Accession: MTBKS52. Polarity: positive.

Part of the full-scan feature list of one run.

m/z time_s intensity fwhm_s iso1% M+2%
138.974 1091 1.0e1 5 - -
365.788 1092 1.3e1 11 - -
235.871 1092 1.8e1 4 - -
130.005 1092 1.1e1 5 - -
103.953 1092 7.1e0 4 - -
480.711 1093 2.0e1 7 - -
158.001 1093 1.8e1 8 - -
153.000 1093 6.1e0 5 - -
264.877 1094 1.0e1 4 - -
195.919 1094 8.1e0 4 - -
260.878 1094 1.7e1 4 - -
184.007 1094 6.2e0 5 - -
115.969 1095 4.4e1 19 - -
275.891 1095 2.1e1 9 - -
129.952 1095 1.1e1 7 - -
131.931 1095 1.0e1 5 - -
136.458 1095 8.0e0 5 - -
295.881 1095 7.3e0 5 - -
108.959 1095 6.0e0 4 - -
100.931 1096 1.5e1 2 - -
163.946 1096 7.1e0 5 - -
112.959 1096 2.8e1 12 - -
135.945 1096 1.1e1 4 - -
144.971 1096 8.8e0 3 - -
127.454 1097 6.1e0 6 - -
271.873 1097 6.1e0 4 - -
481.715 1097 1.2e1 3 - -
236.947 1097 7.1e0 5 - -
303.884 1098 2.0e1 5 - -
125.961 1098 6.1e0 5 - -
143.961 1098 4.6e1 5 - -
361.789 1098 9.1e0 3 - -
100.507 1099 1.5e1 8 - -
144.979 1099 1.1e1 4 - -
143.049 1099 6.1e0 4 - -
140.959 1099 1.8e1 3 - -
102.015 1099 1.1e1 3 - -
145.930 1100 3.2e1 6 - -
112.012 1100 1.5e1 5 - -
512.806 1100 1.0e1 4 - -
341.843 1100 6.1e0 5 - -
149.952 1100 1.8e1 4 - -
118.943 1102 3.4e1 2 - -
111.967 1103 3.5e1 6 - -
158.006 1103 1.4e1 4 - -
117.938 1104 3.7e1 5 - -
159.966 1104 3.9e1 13 - -
263.868 1104 3.3e1 13 - -
131.965 1104 1.3e1 4 - -
109.967 1105 7.1e0 3 - -
256.884 1105 1.5e1 5 - -
169.974 1105 7.1e0 4 - -
262.852 1106 1.1e1 12 - -
129.953 1106 9.1e0 5 - -
293.855 1106 6.1e0 3 - -
145.934 1107 4.9e1 5 - -
100.934 1107 2.0e1 3 - -
410.779 1107 7.1e0 5 - -
149.948 1108 7.1e0 3 - -
241.887 1108 1.4e1 3 - -
365.782 1108 6.1e0 5 - -
244.870 1109 1.4e1 7 - -
100.508 1109 1.0e1 6 - -
155.969 1110 7.1e0 6 - -
111.024 1110 1.4e1 8 - -
140.998 1111 9.1e0 3 - -
130.005 1111 6.8e0 6 - -
114.969 1111 2.6e1 7 - -
105.960 1111 6.1e0 7 - -
145.929 1112 4.1e1 5 - -
133.929 1112 6.1e0 6 - -
142.960 1112 4.3e1 5 - -
117.937 1112 3.7e1 8 - -
140.956 1112 1.1e1 5 - -
101.968 1113 9.6e0 6 - -
149.956 1113 8.1e0 5 - -
143.963 1114 4.4e1 4 - -
186.959 1114 4.1e1 2 - -
146.938 1114 2.2e1 7 - -
184.979 1114 1.2e1 5 - -
236.931 1114 8.1e0 3 - -
100.936 1114 2.1e1 4 - -
138.972 1115 7.1e0 3 - -
126.961 1115 8.1e0 7 - -
182.968 1116 2.3e1 6 - -
107.949 1116 1.9e1 11 - -
235.864 1116 1.8e1 4 - -
101.966 1116 9.7e0 4 - -
410.788 1116 9.1e0 4 - -
408.789 1117 3.2e1 9 - -
157.998 1117 1.0e1 4 - -
116.946 1117 9.1e0 5 - -
119.944 1117 6.1e0 5 - -
142.965 1117 3.2e1 3 - -
131.976 1117 6.1e0 5 - -
149.962 1118 7.1e0 3 - -
112.956 1118 1.6e1 12 - -
100.934 1119 2.5e1 9 - -
106.989 1119 7.8e0 5 - -
114.966 1120 2.4e1 3 - -
125.973 1120 7.1e0 3 - -
115.972 1120 6.1e0 3 - -
241.884 1120 1.6e1 4 - -
146.939 1121 2.9e1 8 - -
140.998 1121 1.2e1 6 - -
143.958 1122 3.8e1 5 - -
119.945 1123 8.6e0 5 - -
102.015 1123 9.1e0 9 - -
101.959 1123 6.1e0 6 - -
318.798 1123 6.1e0 3 - -
128.952 1125 4.5e1 7 - -
135.948 1125 3.2e1 10 - -
140.958 1125 1.0e1 2 - -
154.996 1125 6.1e0 4 - -
408.782 1125 1.7e1 3 - -
156.969 1125 7.1e0 7 - -
414.731 1125 6.1e0 5 - -
102.090 1126 7.1e0 4 - -
100.931 1126 1.6e1 4 - -
111.023 1127 7.1e0 4 - -
241.890 1128 1.3e1 4 - -
128.950 1129 4.6e1 6 - -
145.932 1129 4.2e1 8 - -
114.964 1129 1.5e1 6 - -
115.966 1129 1.0e1 7 - -
139.966 1130 3.1e1 9 - -
303.878 1130 8.1e0 6 - -
184.954 1131 6.1e0 2 - -
128.954 1132 3.8e1 5 - -
100.932 1132 2.2e1 11 - -
406.792 1132 1.0e1 4 - -
158.004 1132 9.1e0 16 - -
146.937 1133 3.6e1 8 - -
163.942 1133 1.9e1 8 - -
111.972 1133 1.0e1 3 - -
143.960 1134 3.7e1 9 - -
263.865 1134 2.4e1 2 - -
139.962 1134 2.0e1 4 - -
106.989 1134 8.1e0 5 - -
142.964 1135 2.5e1 5 - -
241.885 1135 1.6e1 4 - -
107.948 1135 1.5e1 7 - -
106.992 1135 7.1e0 4 - -
195.922 1137 7.6e0 6 - -
117.935 1137 4.7e1 5 - -
114.960 1138 1.3e1 6 - -
114.966 1139 1.9e1 11 - -
145.931 1139 5.0e1 10 - -
139.968 1139 2.5e1 3 - -
101.974 1139 1.0e1 3 - -
144.958 1140 7.9e0 3 - -
111.024 1140 6.0e0 8 - -
128.951 1141 4.7e1 9 - -
130.967 1141 3.8e1 17 - -
263.864 1142 1.4e1 5 - -
139.018 1142 8.1e0 4 - -
117.936 1142 5.1e1 25 - -
163.940 1143 1.8e1 5 - -
453.781 1143 1.6e1 5 - -
195.909 1144 8.6e0 6 - -
186.955 1144 2.1e1 4 - -
146.941 1145 2.5e1 6 - -
135.944 1145 3.9e1 5 - -
159.971 1147 1.1e1 5 - -
100.934 1147 2.1e1 14 - -
258.881 1147 2.0e1 4 - -
106.992 1147 7.1e0 11 - -
111.030 1148 7.1e0 6 - -
163.942 1148 2.0e1 5 - -
186.953 1149 2.0e1 4 - -
145.933 1151 5.2e1 8 - -
112.956 1151 6.1e0 4 - -
114.962 1151 7.4e0 4 - -
102.014 1152 7.1e0 7 - -
146.936 1152 2.3e1 6 - -
263.863 1152 1.1e1 5 - -
102.088 1152 8.1e0 4 - -
135.947 1153 4.2e1 27 - -
107.951 1154 2.3e1 14 - -
143.959 1154 3.6e1 17 - -
186.960 1154 2.9e1 4 - -
128.950 1156 3.9e1 12 - -
142.962 1157 1.8e1 8 - -
101.966 1157 1.2e1 3 - -
158.004 1157 7.1e0 7 - -
142.958 1157 1.7e1 6 - -
260.872 1157 6.1e0 6 - -
453.780 1158 8.5e0 3 - -
111.974 1159 7.4e0 7 - -
128.955 1160 3.2e1 5 - -
158.001 1160 9.1e0 6 - -
111.968 1160 6.1e0 3 - -
139.963 1160 2.3e1 6 - -
106.991 1160 9.9e0 2 - -
145.932 1161 3.6e1 3 - -
112.961 1161 7.1e0 8 - -
143.960 1162 3.5e1 11 - -
142.966 1163 1.8e1 5 - -
135.946 1163 4.2e1 9 - -
258.886 1164 2.0e1 5 - -
111.028 1164 7.1e0 7 - -
100.937 1164 2.1e1 9 - -
246.867 1164 1.0e1 4 - -
140.990 1165 7.1e0 3 - -
159.959 1166 1.1e1 4 - -
